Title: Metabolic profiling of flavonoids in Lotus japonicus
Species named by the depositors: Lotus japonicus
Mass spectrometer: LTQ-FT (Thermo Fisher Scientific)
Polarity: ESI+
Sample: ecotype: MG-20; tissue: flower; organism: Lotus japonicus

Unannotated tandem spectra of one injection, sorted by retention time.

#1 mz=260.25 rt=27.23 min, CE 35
97.96 : 999
99.07 : 49
140.03 : 36
242.14 : 296
243.13 : 44

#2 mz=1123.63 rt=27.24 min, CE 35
863.44 : 28
898.61 : 23
994.54 : 66
995.58 : 49
1037.57 : 26
1038.58 : 29
1065.62 : 999
1066.63 : 533
1067.58 : 168
1095.61 : 37
1105.63 : 253
1106.67 : 137
1107.70 : 43

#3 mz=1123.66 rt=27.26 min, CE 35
994.66 : 75
995.58 : 40
1037.62 : 31
1065.66 : 999
1066.62 : 546
1067.65 : 165
1095.63 : 45
1096.58 : 20
1105.65 : 233
1106.71 : 150
1107.73 : 46

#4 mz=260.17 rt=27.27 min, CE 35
97.97 : 999
99.11 : 43
140.14 : 41
242.14 : 303
243.12 : 37

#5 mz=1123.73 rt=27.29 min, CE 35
898.61 : 21
994.58 : 70
995.57 : 47
1037.57 : 25
1038.57 : 22
1065.58 : 999
1066.61 : 605
1067.65 : 187
1095.51 : 36
1105.61 : 235
1106.70 : 150
1107.80 : 64

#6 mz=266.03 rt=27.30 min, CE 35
249.07 : 999

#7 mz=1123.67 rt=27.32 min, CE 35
863.48 : 23
994.59 : 86
995.61 : 40
1037.69 : 37
1038.65 : 26
1061.68 : 21
1065.59 : 999
1066.60 : 653
1067.62 : 200
1095.63 : 39
1096.65 : 24
1105.59 : 228
1106.60 : 151
1107.74 : 52

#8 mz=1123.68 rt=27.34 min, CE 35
863.29 : 32
898.57 : 23
994.63 : 83
995.58 : 40
1037.61 : 46
1061.73 : 25
1065.63 : 999
1066.62 : 674
1067.62 : 216
1095.53 : 37
1105.68 : 226
1106.67 : 146
1107.74 : 39

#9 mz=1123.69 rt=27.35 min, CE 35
994.60 : 71
995.55 : 40
1037.63 : 43
1038.69 : 29
1065.65 : 999
1066.68 : 542
1067.73 : 210
1095.74 : 37
1105.71 : 221
1106.68 : 140
1107.69 : 60

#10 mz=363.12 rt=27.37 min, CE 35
346.13 : 999
347.14 : 138

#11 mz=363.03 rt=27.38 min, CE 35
346.08 : 999
347.10 : 115

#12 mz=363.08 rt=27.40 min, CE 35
346.13 : 999
347.20 : 147

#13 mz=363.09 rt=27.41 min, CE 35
346.10 : 999
347.09 : 125

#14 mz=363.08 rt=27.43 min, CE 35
346.12 : 999
347.09 : 125

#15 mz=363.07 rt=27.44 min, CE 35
346.12 : 999
347.10 : 121

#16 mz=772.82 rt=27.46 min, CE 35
303.13 : 763
449.03 : 999
465.14 : 41
610.95 : 191
627.06 : 30

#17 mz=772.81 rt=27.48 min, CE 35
303.11 : 793
449.04 : 999
465.19 : 49
610.95 : 210
627.00 : 27

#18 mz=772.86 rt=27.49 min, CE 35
303.07 : 773
449.03 : 999
465.14 : 54
611.01 : 197
626.94 : 28

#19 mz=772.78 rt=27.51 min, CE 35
303.14 : 773
449.01 : 999
465.21 : 59
610.88 : 215
627.12 : 20

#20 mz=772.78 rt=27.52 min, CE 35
303.09 : 736
449.04 : 999
465.19 : 53
610.90 : 208
626.97 : 25

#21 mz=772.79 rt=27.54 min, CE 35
303.07 : 779
449.00 : 999
465.17 : 44
610.93 : 210
627.01 : 30

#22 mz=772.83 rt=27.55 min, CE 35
303.13 : 786
449.04 : 999
465.10 : 46
610.90 : 200
627.08 : 22

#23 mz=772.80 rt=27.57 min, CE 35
303.13 : 810
449.02 : 999
465.16 : 46
610.87 : 221
626.97 : 23

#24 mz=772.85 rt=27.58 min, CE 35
303.14 : 792
449.07 : 999
465.22 : 32
610.94 : 231
627.09 : 20

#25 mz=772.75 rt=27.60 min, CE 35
303.08 : 790
449.02 : 999
610.88 : 247

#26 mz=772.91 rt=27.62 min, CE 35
303.12 : 684
448.99 : 999
465.02 : 22
610.89 : 260

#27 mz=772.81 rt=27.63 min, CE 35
303.05 : 742
448.99 : 999
610.87 : 283

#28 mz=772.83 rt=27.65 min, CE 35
303.09 : 703
448.96 : 999
610.85 : 268

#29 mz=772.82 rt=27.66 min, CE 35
303.10 : 799
449.01 : 999
610.93 : 308

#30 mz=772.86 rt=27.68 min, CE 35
303.10 : 749
448.98 : 999
610.91 : 304

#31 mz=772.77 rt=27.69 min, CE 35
303.17 : 754
449.01 : 999
610.85 : 260

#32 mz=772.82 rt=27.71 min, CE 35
303.15 : 736
448.97 : 999
610.93 : 279

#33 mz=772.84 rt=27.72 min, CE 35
303.09 : 771
449.02 : 999
610.92 : 287

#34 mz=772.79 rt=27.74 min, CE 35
303.13 : 732
448.99 : 999
610.88 : 266

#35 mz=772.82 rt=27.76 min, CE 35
303.12 : 774
448.96 : 999
465.18 : 23
610.93 : 280

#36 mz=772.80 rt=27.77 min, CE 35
303.10 : 745
449.00 : 999
465.09 : 26
610.88 : 306

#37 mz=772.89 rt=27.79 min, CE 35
303.14 : 711
448.99 : 999
610.86 : 258

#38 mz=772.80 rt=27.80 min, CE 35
303.14 : 755
448.95 : 999
465.05 : 24
610.88 : 282

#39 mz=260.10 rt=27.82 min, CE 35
97.94 : 999
98.99 : 50
140.09 : 34
242.12 : 340
243.17 : 46
244.15 : 25

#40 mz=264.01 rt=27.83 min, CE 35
102.01 : 999

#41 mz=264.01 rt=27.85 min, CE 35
102.00 : 999

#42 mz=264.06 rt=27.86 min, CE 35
102.08 : 999

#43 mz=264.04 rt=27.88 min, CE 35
101.97 : 999

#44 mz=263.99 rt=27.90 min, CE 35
102.01 : 999

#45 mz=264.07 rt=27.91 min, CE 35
102.10 : 999

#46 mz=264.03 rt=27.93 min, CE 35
102.00 : 999

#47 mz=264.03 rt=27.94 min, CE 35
102.03 : 999

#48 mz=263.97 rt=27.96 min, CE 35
102.04 : 999

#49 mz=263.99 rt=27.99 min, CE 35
102.02 : 999

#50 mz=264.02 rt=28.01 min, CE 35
102.04 : 999

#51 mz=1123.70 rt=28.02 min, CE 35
994.57 : 76
995.68 : 38
1037.59 : 31
1038.64 : 23
1065.65 : 999
1066.65 : 600
1067.74 : 208
1095.63 : 35
1096.68 : 22
1105.72 : 256
1106.63 : 153
1107.77 : 53

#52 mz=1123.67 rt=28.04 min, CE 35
863.35 : 22
948.60 : 22
994.57 : 96
995.54 : 47
1037.72 : 40
1038.74 : 25
1065.58 : 999
1066.62 : 643
1067.65 : 198
1095.65 : 39
1105.58 : 247
1106.67 : 147
1107.61 : 50

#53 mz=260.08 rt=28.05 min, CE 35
97.98 : 999
99.04 : 53
140.10 : 38
242.13 : 306
243.09 : 75

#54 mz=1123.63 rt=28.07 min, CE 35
863.63 : 20
994.60 : 89
995.52 : 54
1037.64 : 31
1038.65 : 23
1065.63 : 999
1066.62 : 585
1067.70 : 197
1095.58 : 32
1096.63 : 20
1105.68 : 211
1106.65 : 150
1107.72 : 47

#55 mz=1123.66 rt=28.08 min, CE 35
994.58 : 67
995.57 : 48
1037.57 : 38
1038.56 : 22
1065.64 : 999
1066.63 : 584
1067.66 : 178
1095.64 : 27
1096.69 : 21
1105.68 : 221
1106.70 : 147
1107.73 : 44

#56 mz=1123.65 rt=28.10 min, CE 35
863.52 : 24
994.57 : 78
995.58 : 48
996.55 : 22
1037.68 : 41
1038.69 : 30
1065.60 : 999
1066.61 : 651
1067.67 : 207
1095.56 : 42
1096.55 : 24
1105.65 : 216
1106.68 : 161
1107.62 : 57

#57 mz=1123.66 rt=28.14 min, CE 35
863.47 : 29
994.60 : 66
995.62 : 39
1037.66 : 26
1038.68 : 24
1065.61 : 999
1066.63 : 647
1067.61 : 216
1095.62 : 44
1105.67 : 270
1106.71 : 176
1107.69 : 58

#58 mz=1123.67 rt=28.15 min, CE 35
863.48 : 26
898.58 : 26
994.62 : 66
995.55 : 69
996.68 : 22
1037.68 : 37
1038.53 : 23
1065.64 : 999
1066.63 : 595
1067.61 : 180
1095.44 : 26
1096.52 : 21
1105.68 : 252
1106.64 : 150
1107.63 : 54

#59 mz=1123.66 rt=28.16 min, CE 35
863.41 : 33
994.58 : 87
995.61 : 46
1037.68 : 40
1038.55 : 29
1065.66 : 999
1066.63 : 588
1067.61 : 180
1095.57 : 39
1096.68 : 23
1105.70 : 228
1106.68 : 145
1107.72 : 62

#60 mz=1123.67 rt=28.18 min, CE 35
863.49 : 24
994.63 : 65
995.62 : 35
1037.62 : 40
1038.68 : 34
1065.62 : 999
1066.64 : 573
1067.63 : 172
1095.65 : 29
1105.71 : 216
1106.65 : 155
1107.67 : 51

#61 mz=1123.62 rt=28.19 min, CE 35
863.46 : 28
994.54 : 73
995.60 : 46
996.63 : 22
1037.62 : 40
1038.72 : 27
1065.58 : 999
1066.62 : 656
1067.63 : 178
1095.54 : 47
1105.62 : 224
1106.64 : 176
1107.62 : 58

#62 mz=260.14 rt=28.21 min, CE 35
97.98 : 999
98.96 : 50
140.00 : 32
242.07 : 336
243.18 : 46

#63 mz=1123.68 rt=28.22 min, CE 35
863.33 : 31
994.61 : 87
995.68 : 36
1037.76 : 38
1065.68 : 999
1066.61 : 609
1067.67 : 215
1095.53 : 37
1096.59 : 22
1105.66 : 229
1106.70 : 160
1107.67 : 56

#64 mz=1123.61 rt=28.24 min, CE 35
863.32 : 28
898.51 : 27
994.58 : 68
995.63 : 44
1037.62 : 32
1038.54 : 31
1065.61 : 999
1066.64 : 606
1067.61 : 180
1095.62 : 32
1105.66 : 244
1106.68 : 130
1107.66 : 39

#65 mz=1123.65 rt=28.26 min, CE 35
863.43 : 26
898.67 : 23
994.66 : 67
995.67 : 42
1037.64 : 28
1038.70 : 26
1065.67 : 999
1066.67 : 647
1067.75 : 151
1095.73 : 32
1105.66 : 239
1106.66 : 146
1107.62 : 53

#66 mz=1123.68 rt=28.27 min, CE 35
863.62 : 37
994.62 : 81
995.62 : 50
1037.71 : 34
1038.58 : 26
1065.68 : 999
1066.64 : 628
1067.62 : 217
1095.62 : 35
1096.74 : 31
1105.70 : 229
1106.70 : 160
1107.78 : 49

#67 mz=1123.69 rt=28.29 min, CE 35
863.48 : 25
898.48 : 21
994.62 : 61
995.55 : 46
1037.62 : 32
1038.66 : 22
1065.63 : 999
1066.64 : 575
1067.63 : 190
1095.63 : 35
1096.67 : 22
1105.65 : 224
1106.70 : 179
1107.80 : 47

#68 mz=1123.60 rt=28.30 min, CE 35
898.58 : 21
994.55 : 70
995.58 : 34
1037.66 : 25
1038.68 : 23
1065.60 : 999
1066.61 : 613
1067.68 : 189
1095.65 : 33
1105.63 : 243
1106.69 : 161
1107.68 : 48

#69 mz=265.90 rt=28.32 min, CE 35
102.01 : 532
103.03 : 367
104.10 : 30
249.10 : 999

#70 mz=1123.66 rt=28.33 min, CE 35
994.62 : 83
995.61 : 39
1037.58 : 34
1038.69 : 34
1065.61 : 999
1066.64 : 612
1067.62 : 179
1095.64 : 31
1105.70 : 227
1106.70 : 168
1107.82 : 38

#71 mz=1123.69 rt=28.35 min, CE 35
994.61 : 70
995.59 : 39
1037.69 : 33
1038.64 : 27
1065.62 : 999
1066.65 : 619
1067.65 : 194
1095.61 : 39
1105.63 : 258
1106.65 : 171
1107.69 : 60

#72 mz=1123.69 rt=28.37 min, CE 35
994.57 : 59
995.54 : 33
1037.59 : 22
1038.72 : 28
1065.61 : 999
1066.66 : 579
1067.66 : 150
1095.62 : 26
1096.70 : 23
1105.64 : 235
1106.68 : 158
1107.79 : 39

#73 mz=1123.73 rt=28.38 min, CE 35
863.47 : 29
898.55 : 25
994.65 : 77
995.69 : 49
1037.59 : 33
1038.60 : 27
1065.64 : 999
1066.64 : 615
1067.57 : 195
1095.68 : 35
1096.66 : 21
1105.68 : 230
1106.64 : 155
1107.69 : 63

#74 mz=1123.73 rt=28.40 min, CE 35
863.42 : 22
994.59 : 74
995.51 : 56
1037.62 : 34
1038.58 : 33
1065.56 : 999
1066.63 : 639
1067.61 : 180
1095.64 : 31
1096.63 : 21
1105.66 : 260
1106.65 : 148
1107.75 : 59
